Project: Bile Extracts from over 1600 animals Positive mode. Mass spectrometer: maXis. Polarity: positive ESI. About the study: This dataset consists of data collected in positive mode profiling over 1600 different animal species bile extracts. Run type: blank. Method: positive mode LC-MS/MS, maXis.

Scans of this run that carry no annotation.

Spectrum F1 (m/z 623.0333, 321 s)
mz = np.array([540.0056,623.0327,477.9879,558.0209,393.9726,475.9935,455.9845,413.9748,541.0082,415.9701,331.9491,457.9802,351.9543,478.9908])
relInt = np.array([100,86,41,30,20,19,19,16,14,13,12,8,8,7])

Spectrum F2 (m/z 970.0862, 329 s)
mz = np.array([349.0598,350.0648,644.0111,643.9680,643.8923,437.1945,367.0562,645.0339,134.9904,157.0375,662.8668])
relInt = np.array([100,21,19,10,7,7,6,6,6,5,5])

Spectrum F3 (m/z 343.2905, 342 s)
mz = np.array([327.0778,233.0368,153.0711,328.0835,251.0513,184.0695,152.0585,264.2712,228.0956,229.0673,299.0847,309.0715,328.2301])
relInt = np.array([100,30,20,19,13,12,10,8,7,6,6,6,5])

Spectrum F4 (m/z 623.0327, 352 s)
mz = np.array([540.0057,623.0335,477.9875,558.0150,475.9923,393.9711,415.9706,455.9905,331.9509,413.9771,541.0074,351.9657,457.9854,289.9409])
relInt = np.array([100,97,36,36,24,23,18,16,16,16,11,10,8,8])

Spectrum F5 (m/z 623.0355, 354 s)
mz = np.array([623.0320,540.0054,477.9902,558.0182,475.9912,393.9708,455.9870,331.9516,541.0015,413.9749,415.9729,289.9419,539.8972,351.9614])
relInt = np.array([100,99,42,34,31,26,22,15,15,14,12,8,8,7])

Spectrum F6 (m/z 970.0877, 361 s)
mz = np.array([349.0575,643.9897,350.0655,134.9989,349.0004,666.4954,367.0655,631.0613,472.9014,702.8156,329.1198])
relInt = np.array([100,25,24,14,13,6,6,5,5,5,4])

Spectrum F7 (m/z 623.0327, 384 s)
mz = np.array([623.0304,540.0035,477.9888,558.0153,475.9921,393.9698,455.9826,415.9695,541.0080,331.9539,413.9780,351.9618,289.9471,353.9504])
relInt = np.array([100,100,47,33,28,22,17,14,13,12,10,10,8,7])

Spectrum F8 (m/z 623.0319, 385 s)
mz = np.array([540.0060,623.0321,477.9887,475.9887,558.0175,393.9648,455.9893,413.9777,415.9751,541.0015,331.9525,539.9128,351.9554,457.9869])
relInt = np.array([100,84,34,29,28,23,17,13,11,11,10,10,9,8])

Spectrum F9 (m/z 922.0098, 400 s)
mz = np.array([922.0151,301.1318,302.1396,184.0691,666.4738,677.9820,725.5146,348.9763,175.0307,755.5446,343.1479,337.2607])
relInt = np.array([100,36,14,9,8,7,7,6,6,6,5,5])

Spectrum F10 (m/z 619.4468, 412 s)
mz = np.array([540.0052,477.9881,558.0186,393.9622,475.9932,413.9752,331.9553,415.9669,455.9849,351.9616,455.9413,333.9417,395.9665,373.9685])
relInt = np.array([100,33,28,24,24,16,15,15,14,9,7,7,7,6])

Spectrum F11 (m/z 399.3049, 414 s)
mz = np.array([399.3067,184.0754,337.2083,245.9438,258.0398,304.1509,385.1433])
relInt = np.array([100,17,7,5,5,5,5])

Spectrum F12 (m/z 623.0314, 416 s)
mz = np.array([540.0072,623.0342,477.9839,558.0141,475.9956,455.9804,393.9670,415.9719,413.9678,351.9574,331.9546,541.0129,291.9359,289.9467])
relInt = np.array([100,84,38,30,29,21,17,17,14,11,10,10,9,8])

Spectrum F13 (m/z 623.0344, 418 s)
mz = np.array([623.0380,540.0059,477.9925,558.0177,393.9706,475.9936,413.9781,455.9867,415.9699,457.9827,331.9583,351.9605,559.0184,541.0072])
relInt = np.array([100,96,36,32,24,24,21,19,14,14,14,11,9,9])

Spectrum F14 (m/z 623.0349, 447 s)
mz = np.array([623.0339,540.0040,558.0170,477.9827,455.9879,475.9875,541.0084,393.9714,331.9537,413.9792,415.9693,351.9539,269.9346,287.9409])
relInt = np.array([100,96,35,28,24,21,16,16,14,13,12,11,9,8])

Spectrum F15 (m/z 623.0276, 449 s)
mz = np.array([540.0044,623.0314,477.9893,558.0184,475.9988,541.0137,331.9498,455.9871,393.9591,413.9675,415.9708,289.9442,351.9572,204.9758])
relInt = np.array([100,98,54,36,22,20,20,17,17,13,12,11,10,10])

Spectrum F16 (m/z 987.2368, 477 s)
mz = np.array([987.2355,985.2364,226.9585,659.6080,658.6094,216.9286,158.9624,146.9832,239.0440,301.0671,780.5314,782.4602,582.8643,282.2076])
relInt = np.array([100,86,20,11,9,8,7,7,7,5,5,5,5,5])

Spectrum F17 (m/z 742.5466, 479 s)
mz = np.array([184.0727,200.9525,601.5110,680.4945,146.9731,557.5012,185.0774,226.9517,413.2666,336.9119,558.4783,164.9929,740.5820,602.4938])
relInt = np.array([100,12,10,7,6,5,4,4,4,4,4,3,3,3])

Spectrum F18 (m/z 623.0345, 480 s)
mz = np.array([540.0050,623.0296,477.9905,558.0159,455.9924,475.9858,393.9722,415.9724,413.9667,351.9425,331.9571,289.9456,291.9434,541.0168])
relInt = np.array([100,95,35,29,23,23,22,13,13,12,9,9,9,9])

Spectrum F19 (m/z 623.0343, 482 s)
mz = np.array([540.0082,623.0302,477.9879,558.0199,475.9929,455.9903,393.9581,457.9814,413.9742,351.9521,289.9463,415.9733,541.0032,394.9609])
relInt = np.array([100,87,50,37,28,24,23,15,14,12,10,9,8,8])

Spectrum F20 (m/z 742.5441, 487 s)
mz = np.array([184.0728,200.9528,226.9565,146.9836,601.5144,336.9193,185.0795,125.0006,602.5244,557.5222,140.0644,186.0740,680.5236,559.4601])
relInt = np.array([100,24,14,11,10,7,6,4,4,4,4,4,3,3])

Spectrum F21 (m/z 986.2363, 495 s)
mz = np.array([986.2454,226.9459,146.9797,184.0710,782.5837,167.0587,783.5734,301.0619,355.0682,158.9680,299.0493,300.0486,658.4647,430.0658])
relInt = np.array([100,11,9,9,9,8,7,7,6,6,6,5,5,5])

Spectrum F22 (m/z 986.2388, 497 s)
mz = np.array([986.2415,782.5572,226.9538,299.0462,723.4973,146.9804,336.9240,299.0691,430.0880,239.0871,783.5458,158.9658,216.9176,360.0326])
relInt = np.array([100,6,6,5,5,5,5,5,5,5,4,4,4,4])

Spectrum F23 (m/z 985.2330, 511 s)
mz = np.array([985.2374,782.5694,782.5247,783.5827,780.5689,781.5692,146.9810,721.4582,239.0878,336.9243,167.0570,359.0240,723.4749,299.0576])
relInt = np.array([100,11,10,9,9,8,7,7,6,6,5,5,5,5])

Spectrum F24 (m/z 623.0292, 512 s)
mz = np.array([623.0270,539.9994,477.9859,393.9661,413.9827,558.0153,455.9648,455.9919,475.9772,331.9522,415.9728,478.9675,541.0185,353.9520])
relInt = np.array([100,91,40,28,24,23,19,16,15,15,14,12,12,11])

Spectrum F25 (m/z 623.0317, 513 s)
mz = np.array([623.0330,540.0102,477.9907,558.0027,455.9792,413.9811,393.9665,415.9723,289.9382,475.9838,226.9510,331.9528,351.9665,478.9758])
relInt = np.array([100,91,43,31,24,22,21,21,17,11,11,11,11,11])

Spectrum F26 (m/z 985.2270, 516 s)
mz = np.array([985.2371,782.5709,780.5553,299.0674,226.9533,239.0947,146.9847,783.5714,723.5012,356.0674,782.5214,167.0533,429.0892,722.4848])
relInt = np.array([100,17,11,10,9,8,8,7,6,6,6,5,4,4])

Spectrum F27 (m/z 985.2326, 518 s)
mz = np.array([985.2355,782.5656,780.5306,781.5524,783.5587,299.0578,226.9497,355.0744,723.4852,301.0570,300.0587,359.0127,356.0741,597.4773])
relInt = np.array([100,15,11,10,9,8,8,7,7,7,7,6,6,5])

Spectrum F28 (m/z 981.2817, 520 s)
mz = np.array([239.0920,355.0687,429.0854,299.0598,780.5526,225.0437,359.0285,240.0973,200.9516,221.0903,226.9476,430.0817,783.5653,782.5803])
relInt = np.array([100,80,75,69,66,54,51,37,35,34,32,31,31,30])

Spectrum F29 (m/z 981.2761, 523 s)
mz = np.array([239.0945,429.0836,359.0341,299.0556,200.9533,226.9514,355.0627,167.0538,780.5603,225.0439,300.0715,240.0950,356.0754,503.0798])
relInt = np.array([100,61,56,53,49,49,49,48,47,43,42,35,31,30])

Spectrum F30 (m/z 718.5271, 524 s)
mz = np.array([184.0731,577.5140,578.5294,378.9137,226.9522,577.4503,252.8765,200.9546,158.9625,185.0759,312.9768,310.9158,244.9731,218.9116])
relInt = np.array([100,62,34,24,15,13,11,11,11,9,8,8,7,7])

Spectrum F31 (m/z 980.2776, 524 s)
mz = np.array([429.0844,299.0559,239.0970,167.0532,355.0689,359.0272,200.9560,240.0930,226.9520,430.0911,782.5729,780.5605,225.0374,356.0779])
relInt = np.array([100,99,97,80,74,70,53,52,49,47,41,39,38,36])

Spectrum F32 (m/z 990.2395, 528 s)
mz = np.array([987.2357,988.2397,986.2354,990.2292,226.9523,782.5598,783.5717,986.1121,987.0284,988.0167,723.4910,850.5592,985.2323,158.9551])
relInt = np.array([100,73,66,23,15,9,7,6,6,5,4,4,4,4])

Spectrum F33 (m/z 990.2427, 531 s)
mz = np.array([987.2380,988.2397,986.2412,990.2293,226.9470,782.5572,146.9843,986.0586,158.9635,783.5525,987.0202,988.0623,216.9241,270.9809])
relInt = np.array([100,68,52,19,13,7,6,5,5,5,5,4,3,3])

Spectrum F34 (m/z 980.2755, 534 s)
mz = np.array([299.0617,239.0938,167.0560,226.9493,359.0266,355.0685,225.0444,429.0907,300.0566,355.0336,780.5417,430.0776,781.5591,146.9822])
relInt = np.array([100,85,73,69,69,64,58,50,41,33,33,31,27,26])

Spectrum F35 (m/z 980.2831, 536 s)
mz = np.array([355.0706,299.0603,429.0932,226.9511,239.0919,503.1118,359.0250,430.0973,431.0882,357.0595,780.5366,240.0939,225.0467,356.0752])
relInt = np.array([100,90,84,78,58,52,43,41,40,37,36,34,34,31])

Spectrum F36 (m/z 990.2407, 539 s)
mz = np.array([987.2345,988.2346,986.2399,226.9514,782.5659,986.1016,158.9684,378.9178,783.5884,781.5295,985.2387,987.0012,200.9509,135.0041])
relInt = np.array([100,77,54,17,10,10,6,6,6,6,5,5,5,5])

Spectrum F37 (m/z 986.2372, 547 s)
mz = np.array([986.2365,226.9544,780.5522,782.5691,239.0911,200.9521,299.0586,355.0697,783.5806,721.4889,336.9326,723.5026,158.9623,300.0681])
relInt = np.array([100,11,11,8,7,6,5,4,4,4,4,3,3,3])

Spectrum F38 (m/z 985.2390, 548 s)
mz = np.array([985.2335,299.0640,239.0900,226.9491,782.5602,359.0241,355.0695,158.9657,301.0581,167.0531,783.5766,240.0966,430.0872,780.5532])
relInt = np.array([100,10,8,8,8,5,5,5,5,5,4,4,4,4])

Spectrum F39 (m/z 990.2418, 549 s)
mz = np.array([987.2369,988.2377,986.2398,990.2358,226.9529,987.0532,783.5543,782.5723,988.1052,985.2180,582.8721,986.0475,986.9437,988.0083])
relInt = np.array([100,60,51,17,7,6,5,5,4,4,4,3,3,3])

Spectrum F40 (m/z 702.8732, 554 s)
mz = np.array([226.9505,158.9632,200.9508,362.9344,216.9229,184.0761,294.9342,700.6719,362.9024,227.9527,190.9243,232.9077,226.8913,294.8340])
relInt = np.array([100,34,16,14,12,11,9,7,6,5,5,5,5,5])

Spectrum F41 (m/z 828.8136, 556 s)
mz = np.array([226.9523,216.9213,158.9679,420.8833,352.8815,200.9503,226.9167,184.0721,362.9249,354.8804,362.8960,336.9344,430.9014,146.9829])
relInt = np.array([100,44,25,24,18,14,12,10,9,9,9,8,8,7])

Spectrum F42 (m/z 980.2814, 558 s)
mz = np.array([239.0934,226.9523,299.0562,300.0606,355.0638,359.0298,225.0434,167.0536,430.0776,780.5630,158.9634,416.0432,429.0860,241.0937])
relInt = np.array([100,71,66,56,53,47,47,41,29,20,19,19,18,18])

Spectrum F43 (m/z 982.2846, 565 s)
mz = np.array([239.0950,299.0593,226.9550,355.0663,167.0573,359.0203,429.0816,225.0389,200.9453,158.9659,336.9264,503.1046,415.0240,240.0992])
relInt = np.array([100,84,65,50,48,44,43,38,29,29,26,25,23,23])

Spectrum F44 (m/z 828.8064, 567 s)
mz = np.array([226.9507,216.9202,352.8988,158.9663,362.9276,200.9452,218.9186,420.8860,227.9533,422.8635,294.9408,354.8942,146.9833,294.9076])
relInt = np.array([100,64,21,20,17,15,13,11,10,9,9,9,8,8])

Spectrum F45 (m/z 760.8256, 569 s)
mz = np.array([184.0733,226.9502,216.9207,158.9637,352.8838,200.9520,218.9218,185.0706,420.8721,362.8836,362.9234,422.8810,216.8732,354.8975])
relInt = np.array([100,33,11,9,6,4,4,3,3,3,3,3,3,2])

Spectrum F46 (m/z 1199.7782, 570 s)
mz = np.array([1199.7769,1197.7778,226.9479,922.5735,352.9017,1029.7321,362.9255,426.9393])
relInt = np.array([100,5,1,1,1,1,1,1])

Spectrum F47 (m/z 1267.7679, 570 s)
mz = np.array([1199.7896,1200.7841,1201.7838,1199.6600,1201.7104,1202.7845,226.9471,1200.5347,1199.5696,1199.3149,430.9128])
relInt = np.array([100,99,45,26,20,13,7,6,5,5,5])

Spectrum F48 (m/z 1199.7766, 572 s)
mz = np.array([1199.7750,226.9505,1197.7726,216.9205,783.5690,430.9140,488.8571,556.8798,692.8381,354.8998,828.8162,930.7230,543.1027,792.8229])
relInt = np.array([100,3,2,2,2,2,2,2,2,1,1,1,1,1])

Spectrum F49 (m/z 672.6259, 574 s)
mz = np.array([672.6266,200.9511,226.9507,216.9158,349.0515,238.9061,216.8756,218.9171,336.9188,158.9632,107.0912,274.8895,244.9682])
relInt = np.array([100,45,22,14,13,6,6,6,6,6,5,5,5])

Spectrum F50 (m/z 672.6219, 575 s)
mz = np.array([672.6230,200.9551,226.9494,270.9684,349.0563,216.9167,158.9682,134.9999,216.8962,336.9078,200.9267,284.9035,134.9597,136.0130])
relInt = np.array([100,27,11,8,7,6,6,5,5,4,4,4,4,4])

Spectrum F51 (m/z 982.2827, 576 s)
mz = np.array([239.0976,299.0585,359.0315,167.0555,226.9508,225.0395,429.0766,355.0602,361.0300,281.0513,216.9200,415.0155,780.5618,356.0678])
relInt = np.array([100,95,62,53,49,35,32,31,28,28,27,26,19,19])

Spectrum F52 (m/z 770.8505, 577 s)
mz = np.array([226.9505,158.9638,362.9164,294.9385,200.9508,430.8911,294.9164,135.0065,315.0013,228.9589,336.9116,270.9751,352.8834,95.0733])
relInt = np.array([100,21,20,9,9,9,8,7,6,5,4,4,4,4])

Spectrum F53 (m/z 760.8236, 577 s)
mz = np.array([184.0724,226.9496,216.9229,218.9199,158.9634,352.9042,420.8777,228.9606,200.9533,294.9485,354.8850,146.9785,135.0052,270.9663])
relInt = np.array([100,58,31,8,7,7,6,4,4,4,4,4,4,4])

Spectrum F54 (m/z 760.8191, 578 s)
mz = np.array([184.0708,226.9492,216.9228,158.9618,352.8978,200.9481,420.8877,218.9202,362.9263,185.0738,135.0104,146.9791,284.8977,354.9009])
relInt = np.array([100,48,27,11,9,8,7,7,7,5,4,4,4,3])

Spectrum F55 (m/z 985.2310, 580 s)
mz = np.array([985.2303,226.9458,359.0217,216.9193,146.9810,299.0600,300.0686,239.0895,780.5078,429.0866,240.0875,134.9982,416.0486,336.9368])
relInt = np.array([100,13,8,6,6,6,5,5,5,5,4,3,3,3])

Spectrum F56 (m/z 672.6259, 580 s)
mz = np.array([672.6260,200.9523,216.9163,226.9530,218.9136,336.9246,206.8935,135.0039,134.9910,208.8889,266.9702,158.9549,190.9213,349.0509])
relInt = np.array([100,7,7,6,4,3,3,3,3,3,3,3,2,2])

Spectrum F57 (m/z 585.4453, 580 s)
mz = np.array([585.4453,226.9462,216.9244,176.0672,257.1396,200.9541,529.3859,512.3870,107.9652,200.9390,166.9556,336.9313])
relInt = np.array([100,22,12,11,7,7,7,6,6,6,5,5])

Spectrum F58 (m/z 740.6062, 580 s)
mz = np.array([672.6193,673.6310,200.9553,226.9489,336.9374,674.6351,216.9191,270.9830,158.9654,672.4642,673.4882,404.9152,260.9102,386.8506])
relInt = np.array([100,49,35,28,15,14,13,11,10,10,7,7,6,5])

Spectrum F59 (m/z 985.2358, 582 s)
mz = np.array([985.2339,226.9487,359.0221,355.0669,356.0683,299.0580,239.0926,301.0626,167.0567,780.5471,782.5695,216.9181,240.0895,225.0389])
relInt = np.array([100,10,8,8,8,8,6,6,5,5,5,5,4,4])

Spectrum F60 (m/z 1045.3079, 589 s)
mz = np.array([226.9522,430.9089,362.9221,158.9682,227.9460,294.9422,200.9465,363.9207,270.9723,437.8471,782.5630,404.9025,158.9499,256.9693])
relInt = np.array([100,44,31,25,14,14,11,10,9,9,9,9,8,8])

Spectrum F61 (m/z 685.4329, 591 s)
mz = np.array([685.4338])
relInt = np.array([100])

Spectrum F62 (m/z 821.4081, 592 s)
mz = np.array([685.4337,686.4391,687.4334,226.9550,216.9167,685.2543,685.1949,157.0818,726.4754,218.9142,158.0900])
relInt = np.array([100,54,13,6,3,3,2,2,2,2,2])

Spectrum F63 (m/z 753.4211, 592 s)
mz = np.array([685.4343,686.4375,687.4478,226.9519,216.9150,685.2479,686.3083,158.9634])
relInt = np.array([100,46,13,9,5,5,2,2])

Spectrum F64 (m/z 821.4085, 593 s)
mz = np.array([685.4350,686.4394,226.9477,216.9215,158.9662,687.4174,685.3099,354.8938,352.8896,686.3165,420.8778,688.4501,686.2410,218.9264])
relInt = np.array([100,43,16,13,10,8,7,5,4,4,4,3,3,3])

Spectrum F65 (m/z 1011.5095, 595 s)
mz = np.array([685.4368,686.4348,226.9543,216.9161,687.4327,349.0564,158.9629,336.9231,200.9491,686.3010,270.9798,362.9218,294.9403,404.9056])
relInt = np.array([100,41,29,10,10,7,7,6,6,6,5,4,4,4])

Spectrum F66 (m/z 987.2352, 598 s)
mz = np.array([985.2380,987.2339,226.9510,985.1060,310.9275,782.5627,200.9441,362.9109,158.9582,216.9228,781.5568,270.9858,514.8871,686.4197])
relInt = np.array([100,88,38,12,10,7,7,7,7,5,5,5,4,4])

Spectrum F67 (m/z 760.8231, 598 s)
mz = np.array([184.0727,226.9508,216.9224,158.9644,218.9181,200.9493,354.8939,294.9467,101.0735,420.8768,284.9142,352.8970,298.0387,362.9297])
relInt = np.array([100,90,29,18,13,8,7,7,7,7,6,5,5,5])

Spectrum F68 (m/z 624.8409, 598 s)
mz = np.array([622.0326,226.9517,216.9229,158.9642,540.0032,623.0289,558.0173,622.9870,621.9072,477.9951,294.9353,200.9538,218.9150,352.9100])
relInt = np.array([100,70,51,29,28,15,12,12,11,10,9,9,8,8])

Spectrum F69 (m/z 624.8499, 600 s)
mz = np.array([622.0323,226.9509,216.9228,158.9655,623.0322,539.9979,218.9206,200.9482,413.9692,226.8990,477.9784,393.9622,558.0206,176.0641])
relInt = np.array([100,61,48,34,30,19,17,9,9,9,8,8,7,6])

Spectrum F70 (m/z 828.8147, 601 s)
mz = np.array([226.9512,216.9229,352.8925,362.9236,200.9538,218.9157,420.8885,294.9336,488.8713,354.8870,430.9074,270.9797,135.0015,158.9690])
relInt = np.array([100,31,22,18,13,12,12,10,10,7,7,7,6,6])

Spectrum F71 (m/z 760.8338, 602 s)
mz = np.array([184.0733,226.9520,216.9185,158.9653,218.9205,200.9508,362.9313,352.8925,135.0031,270.9828,354.8835,185.0760,125.0007,430.9075])
relInt = np.array([100,78,43,12,10,10,10,9,6,6,6,6,5,5])

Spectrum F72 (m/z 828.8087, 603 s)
mz = np.array([226.9533,216.9237,352.8912,158.9641,218.9203,200.9512,420.8800,354.8916,294.9404,362.9209,270.9792,336.9062,243.9426,488.8537])
relInt = np.array([100,39,23,11,11,10,9,8,7,6,6,6,5,4])

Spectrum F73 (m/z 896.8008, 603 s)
mz = np.array([226.9523,216.9220,352.8996,218.9299,420.8765,294.9450,158.9665,430.9138,362.9342,354.9026,270.9845,362.8596,488.8676,422.8925])
relInt = np.array([100,31,19,19,17,15,14,13,12,11,11,10,8,7])

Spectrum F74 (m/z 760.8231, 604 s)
mz = np.array([184.0734,226.9532,216.9221,218.9213,352.8966,158.9659,362.9295,294.9300,185.0738,200.9602,336.9300,362.9074,420.8784,175.0394])
relInt = np.array([100,94,39,20,19,13,11,9,9,7,7,6,6,6])

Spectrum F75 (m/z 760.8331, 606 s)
mz = np.array([184.0731,226.9527,216.9241,218.9175,200.9522,158.9643,294.9405,185.0683,352.9055,420.8617,421.2253,362.9148,354.9014,430.9088])
relInt = np.array([100,73,35,19,15,12,11,9,8,8,6,5,5,5])

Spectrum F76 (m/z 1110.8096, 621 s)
mz = np.array([226.9501,430.9046,362.9281,498.8968,566.9009,634.8822,135.0038,270.9743,770.8712,294.9351,702.8699,158.9623,430.8436,200.9555])
relInt = np.array([100,76,50,35,19,14,12,11,11,10,10,10,9,8])

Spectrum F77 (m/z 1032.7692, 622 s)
mz = np.array([226.9513,158.9635,362.9235,488.8634,420.8865,624.8253,430.9005,422.8868,352.8987,556.8646,216.9236,421.8818,200.9520,294.9303])
relInt = np.array([100,23,22,19,19,15,15,14,13,11,11,8,8,8])

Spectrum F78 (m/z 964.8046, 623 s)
mz = np.array([226.9534,216.9251,158.9641,420.8835,352.8901,498.9025,488.8945,362.9271,430.9275,488.8585,200.9471,135.0047,556.8649,294.9348])
relInt = np.array([100,29,24,24,19,18,15,15,15,13,10,9,9,9])

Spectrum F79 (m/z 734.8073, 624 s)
mz = np.array([226.9508,184.0742,200.9567,158.9643,270.9831,135.0036,294.9421,216.9273,362.9109,324.8808,430.9373,260.9452,190.9286,270.9433])
relInt = np.array([100,46,32,30,29,17,12,10,10,7,7,6,6,6])

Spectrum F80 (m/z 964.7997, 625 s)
mz = np.array([226.9530,158.9654,420.8890,362.9285,430.9304,294.9420,216.9266,488.8844,352.9049,270.9784,227.9582,284.9029,226.9079,354.8954])
relInt = np.array([100,49,42,27,18,17,17,16,16,15,11,11,10,9])

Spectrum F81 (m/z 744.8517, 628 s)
mz = np.array([200.9499,336.9274,226.9531,270.9810,135.0034,158.9660,216.9289,268.9359,404.9122,362.8787,421.2357,218.9138,269.9882,206.8897])
relInt = np.array([100,31,22,20,20,17,11,9,8,5,5,5,5,5])

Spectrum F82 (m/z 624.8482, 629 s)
mz = np.array([622.0312,226.9481,216.9231,218.9245,623.0210,158.9615,539.9957,455.9737,541.0078,477.9956,200.9515,301.1399,135.0011,393.9602])
relInt = np.array([100,73,44,27,26,24,23,15,10,10,10,9,8,8])

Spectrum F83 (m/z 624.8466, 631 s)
mz = np.array([622.0269,226.9499,216.9247,158.9647,623.0263,540.0016,218.9187,477.9796,135.0088,621.9045,200.9526,352.8964,558.0089,393.9638])
relInt = np.array([100,45,38,25,18,17,11,7,7,6,6,5,5,4])

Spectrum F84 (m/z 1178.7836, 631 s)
mz = np.array([226.9505,430.9190,362.9231,566.8920,498.8863,566.8402,634.8661,135.0065,838.8453,702.8381,158.9663,227.9598,702.8792,362.8766])
relInt = np.array([100,56,29,29,23,17,14,13,13,13,11,10,10,8])

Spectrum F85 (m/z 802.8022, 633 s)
mz = np.array([226.9513,158.9666,200.9536,270.9778,362.9366,430.9178,227.9588,134.9973,394.8881,336.9353,294.9493,218.9164,336.8985,256.9525])
relInt = np.array([100,25,24,16,15,10,9,7,6,6,5,5,4,4])

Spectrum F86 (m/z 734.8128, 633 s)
mz = np.array([226.9525,184.0739,158.9610,200.9538,270.9786,362.9243,226.9042,135.0042,256.9097,260.9581,326.8994,176.0402,243.9451,448.9290])
relInt = np.array([100,34,31,15,12,10,9,8,6,5,5,5,5,4])

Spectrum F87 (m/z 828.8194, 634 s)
mz = np.array([226.9529,216.9203,200.9536,158.9629,430.9223,352.8977,362.9197,294.9491,218.9236,422.8861,420.8868,284.9091,354.8949,270.9794])
relInt = np.array([100,27,19,14,13,12,11,10,10,8,8,7,6,5])

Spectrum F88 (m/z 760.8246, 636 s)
mz = np.array([226.9505,184.0725,216.9209,158.9616,218.9215,352.8973,185.0788,362.9206,200.9543,354.8965,422.8893,135.0059,336.9227,420.8691])
relInt = np.array([100,88,39,29,18,17,11,7,6,6,6,5,5,5])

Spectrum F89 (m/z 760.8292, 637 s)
mz = np.array([226.9511,184.0729,216.9219,218.9219,158.9644,200.9505,352.8915,420.8850,294.9348,362.9146,270.9792,185.0774,184.0241,354.8884])
relInt = np.array([100,90,47,35,21,16,13,12,11,11,10,9,8,8])

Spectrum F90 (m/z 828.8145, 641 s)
mz = np.array([226.9512,200.9477,216.9218,158.9630,420.8849,352.8954,362.9246,218.9175,227.9524,422.8781,430.9184,270.9671,294.9328,354.8938])
relInt = np.array([100,19,19,16,14,13,13,12,11,10,8,6,6,6])

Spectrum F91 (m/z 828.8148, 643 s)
mz = np.array([226.9515,216.9226,158.9639,420.8827,218.9189,352.8933,146.9822,362.9251,200.9494,294.9330,227.9600,158.9407,488.8767,271.9840])
relInt = np.array([100,41,24,19,19,17,10,10,10,8,8,7,7,6])
